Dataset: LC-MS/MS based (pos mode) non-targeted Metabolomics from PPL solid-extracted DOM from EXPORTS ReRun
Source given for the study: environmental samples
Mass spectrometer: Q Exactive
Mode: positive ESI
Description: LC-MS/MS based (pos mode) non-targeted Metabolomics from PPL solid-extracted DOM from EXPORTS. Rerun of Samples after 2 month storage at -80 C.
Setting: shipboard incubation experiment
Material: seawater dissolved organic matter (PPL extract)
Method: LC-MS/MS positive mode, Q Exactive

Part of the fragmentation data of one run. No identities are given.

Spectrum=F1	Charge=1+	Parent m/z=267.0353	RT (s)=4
| Mass | intensity (%) |
| :-: | :-: |
| 73.0474 | 100 |
| 91.0578 | 84 |
| 229.0017 | 40 |
| 220.1568 | 33 |
| 252.9839 | 22 |
| 267.0318 | 17 |
| 227.0234 | 14 |
| 265.0204 | 13 |
| 53.9971 | 8 |

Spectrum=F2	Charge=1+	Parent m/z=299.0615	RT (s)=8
| Mass | intensity (%) |
| :-: | :-: |
| 285.0266 | 100 |
| 299.0599 | 82 |
| 220.2188 | 74 |
| 268.9969 | 36 |
| 73.0474 | 28 |
| 84.0844 | 19 |
| 72.0696 | 16 |
| 233.0822 | 15 |

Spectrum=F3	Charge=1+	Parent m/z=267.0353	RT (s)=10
| Mass | intensity (%) |
| :-: | :-: |
| 73.0474 | 100 |
| 91.0579 | 91 |
| 229.0011 | 33 |
| 267.0325 | 29 |
| 265.0185 | 22 |
| 252.9829 | 18 |

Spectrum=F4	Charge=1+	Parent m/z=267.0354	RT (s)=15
| Mass | intensity (%) |
| :-: | :-: |
| 73.0474 | 100 |
| 91.0578 | 95 |
| 218.0053 | 49 |
| 229.0022 | 41 |
| 265.0205 | 25 |
| 217.9789 | 24 |
| 267.0328 | 22 |
| 252.9831 | 19 |
| 227.0218 | 13 |
| 143.1102 | 9 |
| 77.9243 | 9 |
| 201.0370 | 9 |

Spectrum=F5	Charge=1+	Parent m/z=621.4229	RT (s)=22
| Mass | intensity (%) |
| :-: | :-: |
| 74.0970 | 100 |
| 183.1622 | 48 |
| 185.1591 | 14 |
| 147.1857 | 9 |
| 303.3330 | 7 |
| 543.9158 | 3 |
| 75.8773 | 3 |
| 342.1563 | 3 |

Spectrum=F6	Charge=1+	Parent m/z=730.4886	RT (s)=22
| Mass | intensity (%) |
| :-: | :-: |
| 74.0970 | 100 |
| 183.1622 | 92 |
| 185.1593 | 18 |
| 147.1856 | 15 |
| 223.1459 | 5 |
| 292.2286 | 3 |
| 71.9957 | 3 |
| 528.6190 | 3 |
| 163.0500 | 3 |
| 214.2461 | 3 |

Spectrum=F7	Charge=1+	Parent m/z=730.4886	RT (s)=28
| Mass | intensity (%) |
| :-: | :-: |
| 74.0970 | 100 |
| 183.1624 | 77 |
| 216.9743 | 22 |
| 217.0010 | 15 |
| 185.1591 | 14 |
| 147.1858 | 14 |
| 303.3247 | 10 |
| 252.0678 | 4 |
| 676.1492 | 4 |
| 531.6838 | 4 |
| 227.0665 | 4 |
| 165.8942 | 4 |
| 265.8904 | 4 |
| 362.9398 | 3 |

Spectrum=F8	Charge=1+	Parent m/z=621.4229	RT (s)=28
| Mass | intensity (%) |
| :-: | :-: |
| 74.0970 | 100 |
| 183.1624 | 49 |
| 185.1598 | 16 |
| 147.1855 | 9 |
| 256.2702 | 3 |
| 479.1498 | 3 |

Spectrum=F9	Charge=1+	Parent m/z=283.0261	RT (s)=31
| Mass | intensity (%) |
| :-: | :-: |
| 218.9837 | 100 |
| 219.9847 | 22 |
| 232.0152 | 16 |
| 260.0099 | 15 |
| 190.9885 | 11 |
| 200.9731 | 8 |
| 186.0610 | 6 |
| 259.9649 | 5 |
| 187.0629 | 5 |
| 191.9899 | 4 |
| 201.9743 | 2 |
| 242.0004 | 2 |

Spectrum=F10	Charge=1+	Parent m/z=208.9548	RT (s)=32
| Mass | intensity (%) |
| :-: | :-: |
| 186.0611 | 100 |
| 158.0662 | 48 |
| 176.0768 | 31 |
| 208.9548 | 28 |
| 162.9938 | 23 |
| 204.0717 | 22 |
| 140.0557 | 6 |
| 168.0504 | 6 |
| 180.9599 | 4 |
| 186.0112 | 3 |

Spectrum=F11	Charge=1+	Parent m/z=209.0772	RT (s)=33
| Mass | intensity (%) |
| :-: | :-: |
| 186.0610 | 100 |
| 158.0661 | 48 |
| 176.0767 | 28 |
| 162.9937 | 26 |
| 204.0716 | 24 |
| 168.0502 | 7 |
| 140.0556 | 6 |
| 186.0107 | 4 |
| 180.9596 | 2 |
| 209.0774 | 2 |

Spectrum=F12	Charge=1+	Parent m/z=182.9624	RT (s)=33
| Mass | intensity (%) |
| :-: | :-: |
| 162.9937 | 100 |
| 134.9989 | 55 |
| 153.0094 | 34 |
| 116.9885 | 19 |
| 144.9832 | 13 |
| 172.9780 | 10 |
| 98.9782 | 8 |
| 126.9729 | 4 |
| 160.0818 | 3 |
| 86.9932 | 2 |
| 105.0036 | 2 |
| 68.9827 | 2 |

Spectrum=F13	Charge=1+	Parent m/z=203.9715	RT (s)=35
| Mass | intensity (%) |
| :-: | :-: |
| 180.9599 | 100 |
| 128.0194 | 50 |
| 198.9261 | 31 |
| 198.9926 | 31 |
| 101.0255 | 20 |
| 100.0247 | 19 |
| 198.9702 | 17 |
| 146.0297 | 15 |
| 105.0035 | 15 |
| 68.9827 | 13 |
| 86.9932 | 12 |
| 180.9816 | 12 |
| 119.0362 | 9 |
| 82.0142 | 8 |

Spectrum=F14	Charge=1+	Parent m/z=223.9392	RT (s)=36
| Mass | intensity (%) |
| :-: | :-: |
| 200.9232 | 100 |
| 128.0194 | 76 |
| 218.9337 | 66 |
| 218.9835 | 37 |
| 223.9396 | 33 |
| 190.9885 | 18 |
| 146.0296 | 17 |
| 130.0168 | 14 |
| 86.9931 | 12 |
| 110.0087 | 11 |
| 182.9134 | 9 |
| 82.0142 | 8 |
| 100.0249 | 7 |
| 105.0038 | 6 |

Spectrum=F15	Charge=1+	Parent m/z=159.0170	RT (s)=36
| Mass | intensity (%) |
| :-: | :-: |
| 136.0011 | 100 |
| 117.9907 | 79 |
| 99.9803 | 19 |
| 154.0117 | 19 |
| 58.9541 | 13 |
| 159.0170 | 4 |
| 136.0457 | 4 |

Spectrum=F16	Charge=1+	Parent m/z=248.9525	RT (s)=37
| Mass | intensity (%) |
| :-: | :-: |
| 202.9206 | 100 |
| 220.9311 | 68 |
| 128.0195 | 46 |
| 225.9360 | 36 |
| 130.0168 | 30 |
| 243.9475 | 18 |
| 220.9786 | 14 |
| 146.0300 | 12 |
| 96.9221 | 10 |
| 238.9404 | 9 |
| 148.0270 | 8 |
| 86.9930 | 8 |
| 110.0093 | 7 |
| 82.0138 | 5 |

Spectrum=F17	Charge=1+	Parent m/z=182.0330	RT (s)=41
| Mass | intensity (%) |
| :-: | :-: |
| 136.0011 | 100 |
| 117.9907 | 89 |
| 99.9803 | 25 |
| 58.9541 | 12 |
| 159.0171 | 11 |
| 141.0068 | 5 |

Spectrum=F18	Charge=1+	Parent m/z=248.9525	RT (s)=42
| Mass | intensity (%) |
| :-: | :-: |
| 202.9205 | 100 |
| 220.9312 | 71 |
| 128.0194 | 55 |
| 225.9365 | 42 |
| 130.0166 | 29 |
| 243.9474 | 19 |
| 96.9222 | 16 |
| 146.0298 | 12 |
| 211.9532 | 9 |
| 110.0090 | 8 |
| 148.0267 | 7 |
| 238.9414 | 6 |
| 184.9098 | 5 |
| 86.9931 | 5 |

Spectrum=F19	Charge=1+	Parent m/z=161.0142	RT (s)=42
| Mass | intensity (%) |
| :-: | :-: |
| 137.9982 | 100 |
| 119.9878 | 79 |
| 101.9775 | 20 |
| 60.9512 | 12 |
| 156.0087 | 11 |
| 161.0143 | 6 |
| 64.0165 | 2 |
| 143.0038 | 2 |

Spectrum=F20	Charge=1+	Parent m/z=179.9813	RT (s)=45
| Mass | intensity (%) |
| :-: | :-: |
| 100.0247 | 100 |
| 118.0352 | 50 |
| 82.0143 | 32 |
| 179.9811 | 30 |
| 174.9759 | 6 |
| 156.9649 | 3 |

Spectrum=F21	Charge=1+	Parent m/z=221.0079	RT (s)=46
| Mass | intensity (%) |
| :-: | :-: |
| 197.9917 | 100 |
| 179.9812 | 48 |
| 100.0247 | 42 |
| 118.0351 | 23 |
| 82.0143 | 18 |
| 80.9485 | 14 |
| 91.0577 | 8 |
| 73.0475 | 6 |
| 216.0023 | 6 |
| 126.8956 | 5 |
| 124.8974 | 5 |
| 64.0164 | 4 |
| 82.9455 | 4 |
| 197.9704 | 4 |

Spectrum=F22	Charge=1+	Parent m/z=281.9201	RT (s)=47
| Mass | intensity (%) |
| :-: | :-: |
| 64.0165 | 100 |
| 80.9482 | 19 |
| 222.8328 | 12 |
| 166.9158 | 7 |
| 201.9290 | 7 |
| 186.9328 | 6 |
| 82.9453 | 5 |
| 88.0645 | 4 |
| 71.9607 | 4 |

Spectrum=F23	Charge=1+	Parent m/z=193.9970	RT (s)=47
| Mass | intensity (%) |
| :-: | :-: |
| 100.0247 | 100 |
| 118.0351 | 50 |
| 179.9810 | 44 |
| 82.0143 | 34 |
| 188.9914 | 12 |
| 113.9639 | 9 |
| 131.9743 | 6 |
| 91.0245 | 5 |
| 170.9805 | 4 |
| 161.9404 | 3 |
| 74.0971 | 3 |
| 174.9756 | 3 |
| 73.0140 | 2 |

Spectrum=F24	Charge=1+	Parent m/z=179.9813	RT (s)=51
| Mass | intensity (%) |
| :-: | :-: |
| 100.0247 | 100 |
| 118.0351 | 48 |
| 82.0143 | 33 |
| 179.9811 | 32 |
| 174.9760 | 5 |
| 162.0906 | 5 |
| 156.9649 | 3 |

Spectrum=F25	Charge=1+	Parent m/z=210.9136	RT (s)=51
| Mass | intensity (%) |
| :-: | :-: |
| 193.1333 | 100 |
| 193.0984 | 96 |
| 148.9772 | 59 |
| 193.0611 | 39 |
| 152.0705 | 36 |
| 128.0192 | 35 |
| 182.9573 | 33 |
| 152.1061 | 29 |
| 149.1067 | 24 |
| 188.0594 | 19 |

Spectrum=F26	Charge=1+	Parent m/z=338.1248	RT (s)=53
| Mass | intensity (%) |
| :-: | :-: |
| 284.1819 | 100 |
| 302.1475 | 59 |
| 266.1712 | 41 |
| 164.9204 | 6 |
| 80.9483 | 5 |
| 302.1086 | 4 |
| 222.7783 | 4 |
| 338.1256 | 3 |
| 74.0971 | 3 |
| 82.9456 | 3 |
| 114.0919 | 3 |
| 280.1494 | 2 |

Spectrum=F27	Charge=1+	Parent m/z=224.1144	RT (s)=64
| Mass | intensity (%) |
| :-: | :-: |
| 224.1117 | 100 |
| 209.0907 | 62 |
| 200.9233 | 10 |
| 155.9747 | 9 |
| 218.9336 | 7 |
| 128.0195 | 7 |
| 177.9563 | 7 |
| 200.9709 | 6 |
| 206.0803 | 6 |
| 206.1159 | 6 |
| 218.9835 | 4 |
| 156.9813 | 3 |
| 178.0841 | 3 |
| 181.0706 | 2 |

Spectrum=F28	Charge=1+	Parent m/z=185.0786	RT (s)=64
| Mass | intensity (%) |
| :-: | :-: |
| 185.0783 | 100 |
| 117.9799 | 14 |
| 80.9482 | 12 |
| 116.9720 | 8 |
| 175.0452 | 8 |
| 179.9502 | 6 |
| 102.0915 | 6 |
| 97.0650 | 6 |
| 114.9566 | 5 |
| 98.0601 | 5 |
| 125.0599 | 4 |
| 74.0969 | 4 |
| 102.9034 | 4 |
| 132.9665 | 4 |

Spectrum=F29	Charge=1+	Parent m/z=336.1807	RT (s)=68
| Mass | intensity (%) |
| :-: | :-: |
| 336.1842 | 100 |
| 74.0969 | 9 |
| 318.1008 | 6 |
| 80.9480 | 5 |
| 180.1018 | 5 |
| 147.0804 | 4 |
| 270.7917 | 4 |
| 196.8232 | 3 |
| 143.1321 | 3 |

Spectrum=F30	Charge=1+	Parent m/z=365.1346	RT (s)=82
| Mass | intensity (%) |
| :-: | :-: |
| 267.1543 | 100 |
| 285.1653 | 49 |
| 365.1302 | 30 |
| 245.1872 | 16 |
| 347.1233 | 15 |
| 319.0854 | 9 |
| 347.0823 | 8 |
| 301.1159 | 7 |
| 319.1264 | 7 |
| 228.1593 | 6 |
| 329.1091 | 6 |
| 307.1125 | 5 |
| 168.0664 | 5 |
| 217.0853 | 4 |

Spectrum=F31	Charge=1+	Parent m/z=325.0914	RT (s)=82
| Mass | intensity (%) |
| :-: | :-: |
| 267.1552 | 100 |
| 285.1654 | 42 |
| 307.1280 | 12 |
| 307.0906 | 9 |
| 220.0707 | 8 |
| 190.0860 | 7 |
| 289.0797 | 6 |
| 263.1011 | 6 |
| 279.0947 | 5 |
| 279.1332 | 5 |
| 289.1177 | 4 |
| 261.0840 | 4 |
| 124.0753 | 3 |
| 264.0873 | 3 |

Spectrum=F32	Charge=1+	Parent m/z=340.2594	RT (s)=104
| Mass | intensity (%) |
| :-: | :-: |
| 114.0916 | 100 |
| 340.2578 | 89 |
| 209.1648 | 68 |
| 96.0812 | 61 |
| 227.1754 | 51 |
| 322.2486 | 38 |
| 113.1076 | 26 |
| 69.0704 | 17 |
| 74.0969 | 7 |
| 226.1908 | 6 |
| 228.1589 | 6 |
| 322.0927 | 5 |
| 97.0648 | 5 |
| 276.0871 | 5 |

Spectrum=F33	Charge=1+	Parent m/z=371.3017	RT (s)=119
| Mass | intensity (%) |
| :-: | :-: |
| 371.3058 | 100 |
| 128.1071 | 81 |
| 114.0916 | 80 |
| 258.2175 | 45 |
| 96.0812 | 45 |
| 241.1914 | 44 |
| 74.0970 | 35 |
| 240.1705 | 33 |
| 145.1336 | 32 |
| 227.1746 | 28 |
| 195.1489 | 17 |
| 354.2740 | 15 |
| 209.1649 | 14 |
| 91.0576 | 11 |

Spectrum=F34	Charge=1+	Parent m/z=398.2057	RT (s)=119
| Mass | intensity (%) |
| :-: | :-: |
| 303.1320 | 100 |
| 285.1659 | 43 |
| 208.0586 | 29 |
| 267.1551 | 26 |
| 285.1221 | 19 |
| 190.0477 | 8 |
| 74.0970 | 7 |
| 326.1475 | 3 |
| 249.1466 | 2 |

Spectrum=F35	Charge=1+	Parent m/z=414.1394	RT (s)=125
| Mass | intensity (%) |
| :-: | :-: |
| 74.0970 | 100 |
| 379.0981 | 12 |
| 303.3198 | 11 |
| 57.0705 | 9 |
| 333.0961 | 9 |
| 350.1257 | 9 |
| 231.1014 | 8 |
| 354.0745 | 7 |
| 216.0720 | 7 |
| 288.1208 | 7 |
| 378.1186 | 7 |
| 386.1028 | 6 |
| 197.7850 | 6 |
| 109.0642 | 6 |

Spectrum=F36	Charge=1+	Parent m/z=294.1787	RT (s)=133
| Mass | intensity (%) |
| :-: | :-: |
| 294.1778 | 100 |
| 276.1238 | 2 |
| 234.1121 | 2 |
| 220.0991 | 2 |
| 248.0930 | 2 |
| 276.1956 | 1 |
| 74.0971 | 1 |
| 276.0860 | 1 |
| 249.1265 | 1 |
| 230.0846 | 1 |
| 202.0852 | 1 |
| 230.1144 | 1 |
| 187.0752 | 1 |
| 277.1221 | 1 |

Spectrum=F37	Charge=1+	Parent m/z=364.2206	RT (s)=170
| Mass | intensity (%) |
| :-: | :-: |
| 364.2175 | 100 |
| 346.2093 | 44 |
| 74.0971 | 20 |
| 346.1295 | 7 |
| 318.1361 | 4 |
| 173.0954 | 3 |
| 300.1245 | 3 |
| 303.3210 | 3 |
| 300.0876 | 3 |
| 318.0975 | 3 |
| 230.1197 | 3 |
| 109.0642 | 2 |
| 244.1027 | 2 |
| 292.2000 | 2 |

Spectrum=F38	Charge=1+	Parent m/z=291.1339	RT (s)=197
| Mass | intensity (%) |
| :-: | :-: |
| 245.1289 | 100 |
| 291.1320 | 58 |
| 273.1235 | 38 |
| 124.0758 | 32 |
| 246.1124 | 30 |
| 274.1079 | 26 |
| 114.0917 | 16 |
| 228.1020 | 15 |
| 157.1007 | 14 |
| 200.1067 | 12 |
| 133.1013 | 11 |
| 199.1116 | 11 |
| 202.1221 | 10 |
| 227.1066 | 10 |

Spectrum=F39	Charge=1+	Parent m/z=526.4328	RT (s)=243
| Mass | intensity (%) |
| :-: | :-: |
| 453.3428 | 100 |
| 100.1124 | 47 |
| 209.1647 | 39 |
| 210.1486 | 38 |
| 435.3324 | 37 |
| 226.1912 | 13 |
| 182.1539 | 12 |
| 336.2276 | 11 |
| 326.2798 | 8 |
| 139.0865 | 5 |
| 128.0706 | 4 |
| 83.0860 | 4 |
| 227.1752 | 3 |
| 228.1593 | 3 |

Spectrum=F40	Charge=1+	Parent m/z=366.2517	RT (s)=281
| Mass | intensity (%) |
| :-: | :-: |
| 232.1098 | 100 |
| 74.0970 | 40 |
| 204.1150 | 23 |
| 57.0706 | 3 |
| 122.0733 | 3 |
| 114.0916 | 3 |
| 96.0813 | 2 |

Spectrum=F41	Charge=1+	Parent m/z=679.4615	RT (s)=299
| Mass | intensity (%) |
| :-: | :-: |
| 351.2250 | 100 |
| 100.1125 | 11 |
| 210.1488 | 10 |
| 209.1652 | 9 |
| 182.1540 | 5 |
| 661.5059 | 4 |
| 114.0914 | 4 |
| 326.2815 | 2 |
| 336.2279 | 2 |

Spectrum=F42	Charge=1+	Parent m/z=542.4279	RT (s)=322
| Mass | intensity (%) |
| :-: | :-: |
| 114.0916 | 100 |
| 469.3377 | 30 |
| 74.0971 | 19 |
| 255.1701 | 16 |
| 368.2541 | 16 |
| 272.1964 | 11 |
| 228.1593 | 10 |
| 227.1752 | 9 |
| 385.2814 | 8 |
| 341.2426 | 7 |
| 209.1652 | 7 |
| 367.2692 | 5 |
| 96.0812 | 5 |
| 340.2616 | 4 |

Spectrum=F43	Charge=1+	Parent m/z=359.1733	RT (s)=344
| Mass | intensity (%) |
| :-: | :-: |
| 114.0916 | 100 |
| 214.0993 | 91 |
| 118.0421 | 24 |
| 144.0212 | 12 |
| 96.0813 | 4 |
| 242.1393 | 3 |
| 69.0706 | 3 |
| 224.1278 | 2 |
| 111.0443 | 2 |

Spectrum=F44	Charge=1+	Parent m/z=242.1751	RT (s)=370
| Mass | intensity (%) |
| :-: | :-: |
| 210.1488 | 100 |
| 114.0917 | 92 |
| 192.1384 | 73 |
| 242.1738 | 50 |
| 69.0705 | 24 |
| 96.0812 | 23 |
| 126.0913 | 17 |
| 146.1178 | 12 |
| 129.0909 | 9 |
| 98.0967 | 7 |
| 218.8350 | 7 |
| 182.1533 | 6 |
| 218.8615 | 4 |
| 97.0650 | 4 |

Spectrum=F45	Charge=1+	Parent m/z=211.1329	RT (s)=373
| Mass | intensity (%) |
| :-: | :-: |
| 123.0807 | 100 |
| 211.1313 | 79 |
| 153.0913 | 77 |
| 151.1117 | 38 |
| 125.0965 | 20 |
| 111.0443 | 18 |
| 71.0498 | 16 |
| 165.1277 | 16 |
| 193.1216 | 14 |
| 107.0858 | 11 |
| 95.0862 | 10 |
| 113.0604 | 8 |
| 123.1171 | 8 |
| 155.0855 | 8 |

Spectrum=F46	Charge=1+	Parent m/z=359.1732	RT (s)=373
| Mass | intensity (%) |
| :-: | :-: |
| 114.0916 | 100 |
| 214.0993 | 84 |
| 118.0420 | 24 |
| 144.0211 | 11 |
| 69.0705 | 4 |
| 96.0813 | 3 |
| 224.1283 | 3 |
| 74.0969 | 3 |
| 101.0601 | 2 |
| 242.1393 | 2 |
| 341.1729 | 2 |
| 69.0340 | 2 |

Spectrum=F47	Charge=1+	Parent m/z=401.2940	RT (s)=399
| Mass | intensity (%) |
| :-: | :-: |
| 74.0970 | 100 |
| 217.7519 | 16 |
| 183.1619 | 7 |
| 251.1423 | 5 |
| 114.0913 | 4 |
| 159.1173 | 4 |
| 383.1845 | 4 |
| 81.0701 | 4 |
| 57.0705 | 4 |
| 131.0856 | 4 |
| 157.1004 | 4 |
| 119.0849 | 4 |
| 303.3168 | 4 |
| 323.1654 | 4 |

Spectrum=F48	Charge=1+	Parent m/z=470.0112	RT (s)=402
| Mass | intensity (%) |
| :-: | :-: |
| 74.0970 | 100 |
| 230.9414 | 55 |
| 216.9387 | 16 |
| 218.2610 | 16 |
| 57.0707 | 11 |
| 220.9453 | 10 |
| 94.0418 | 8 |
| 150.0295 | 7 |
| 90.0343 | 5 |
| 52.0314 | 3 |
| 157.1020 | 3 |
| 79.0182 | 3 |
| 107.0864 | 3 |
| 76.0315 | 3 |

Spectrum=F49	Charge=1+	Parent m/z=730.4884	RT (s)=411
| Mass | intensity (%) |
| :-: | :-: |
| 74.0971 | 100 |
| 183.1622 | 81 |
| 147.1857 | 16 |
| 185.1585 | 15 |
| 292.2263 | 5 |
| 303.3239 | 4 |
| 57.0708 | 4 |
| 253.9275 | 4 |
| 546.6127 | 4 |
| 429.3456 | 3 |
| 260.9878 | 3 |
| 61.9928 | 3 |

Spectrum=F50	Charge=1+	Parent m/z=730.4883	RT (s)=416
| Mass | intensity (%) |
| :-: | :-: |
| 74.0970 | 100 |
| 183.1620 | 82 |
| 185.1594 | 13 |
| 147.1859 | 13 |
| 294.2247 | 5 |
| 401.2965 | 5 |
| 366.3224 | 5 |
| 292.2287 | 5 |
| 584.1415 | 4 |
| 155.0080 | 4 |
| 153.0484 | 4 |
| 261.0279 | 4 |
| 360.8034 | 4 |
| 423.7375 | 4 |

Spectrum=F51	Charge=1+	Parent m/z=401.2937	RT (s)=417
| Mass | intensity (%) |
| :-: | :-: |
| 74.0970 | 100 |
| 217.9750 | 10 |
| 183.1616 | 10 |
| 218.0010 | 5 |
| 57.0704 | 5 |
| 107.0857 | 4 |
| 161.0958 | 4 |
| 383.1861 | 4 |
| 147.1853 | 3 |
| 187.1120 | 3 |
| 355.1891 | 3 |
| 183.1171 | 3 |
| 383.1384 | 3 |
| 197.0960 | 3 |

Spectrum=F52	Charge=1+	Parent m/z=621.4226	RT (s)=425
| Mass | intensity (%) |
| :-: | :-: |
| 74.0970 | 100 |
| 183.1622 | 44 |
| 219.8188 | 10 |
| 147.1853 | 9 |
| 185.1591 | 8 |
| 75.1004 | 4 |
| 260.9001 | 3 |
| 369.0251 | 3 |

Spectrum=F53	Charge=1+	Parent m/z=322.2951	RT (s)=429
| Mass | intensity (%) |
| :-: | :-: |
| 74.0970 | 100 |
| 218.1719 | 11 |
| 57.0706 | 11 |
| 299.0604 | 4 |
| 178.1184 | 2 |

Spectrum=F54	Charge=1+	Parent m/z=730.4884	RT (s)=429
| Mass | intensity (%) |
| :-: | :-: |
| 74.0970 | 100 |
| 183.1623 | 75 |
| 185.1590 | 15 |
| 147.1859 | 12 |
| 146.8135 | 4 |
| 231.2357 | 4 |
| 174.1008 | 3 |

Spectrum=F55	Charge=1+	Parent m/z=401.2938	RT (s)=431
| Mass | intensity (%) |
| :-: | :-: |
| 74.0970 | 100 |
| 217.0356 | 17 |
| 183.1631 | 14 |
| 217.0102 | 4 |
| 147.1859 | 4 |
| 57.0706 | 4 |
| 303.3224 | 4 |
| 119.0860 | 4 |
| 173.0968 | 3 |
| 105.0701 | 3 |
| 355.1915 | 3 |
| 239.1451 | 3 |
| 93.0703 | 3 |
| 187.1118 | 2 |

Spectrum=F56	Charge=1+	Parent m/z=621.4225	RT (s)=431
| Mass | intensity (%) |
| :-: | :-: |
| 74.0970 | 100 |
| 183.1623 | 38 |
| 185.1591 | 10 |
| 147.1856 | 7 |
| 303.3273 | 5 |
| 57.0707 | 3 |
| 87.9419 | 2 |
| 75.1005 | 2 |

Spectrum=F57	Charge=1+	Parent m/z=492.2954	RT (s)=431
| Mass | intensity (%) |
| :-: | :-: |
| 74.0970 | 100 |
| 217.7848 | 15 |
| 57.0705 | 11 |
| 121.1003 | 2 |

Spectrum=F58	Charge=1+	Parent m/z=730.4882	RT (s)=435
| Mass | intensity (%) |
| :-: | :-: |
| 74.0970 | 100 |
| 183.1623 | 87 |
| 185.1591 | 14 |
| 147.1855 | 13 |
| 217.9922 | 12 |
| 218.0186 | 7 |
| 303.3163 | 4 |
| 257.8059 | 4 |
| 127.9113 | 3 |
| 57.0704 | 3 |
| 466.8257 | 3 |
| 425.9392 | 3 |
| 220.8879 | 3 |

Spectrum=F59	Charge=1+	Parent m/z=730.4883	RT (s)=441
| Mass | intensity (%) |
| :-: | :-: |
| 74.0971 | 100 |
| 183.1624 | 83 |
| 185.1587 | 17 |
| 219.1346 | 15 |
| 147.1855 | 13 |
| 57.0706 | 3 |
| 202.7689 | 3 |
| 63.9408 | 3 |
| 105.0275 | 3 |

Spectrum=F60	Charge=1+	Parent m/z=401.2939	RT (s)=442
| Mass | intensity (%) |
| :-: | :-: |
| 74.0970 | 100 |
| 217.0270 | 23 |
| 183.1620 | 13 |
| 303.3249 | 4 |
| 107.0862 | 4 |
| 75.1002 | 3 |
| 121.1014 | 3 |
| 95.0858 | 3 |
| 109.0649 | 3 |
| 199.1118 | 3 |
| 218.1175 | 2 |
| 63.0205 | 2 |
| 57.0706 | 2 |
| 225.1651 | 2 |
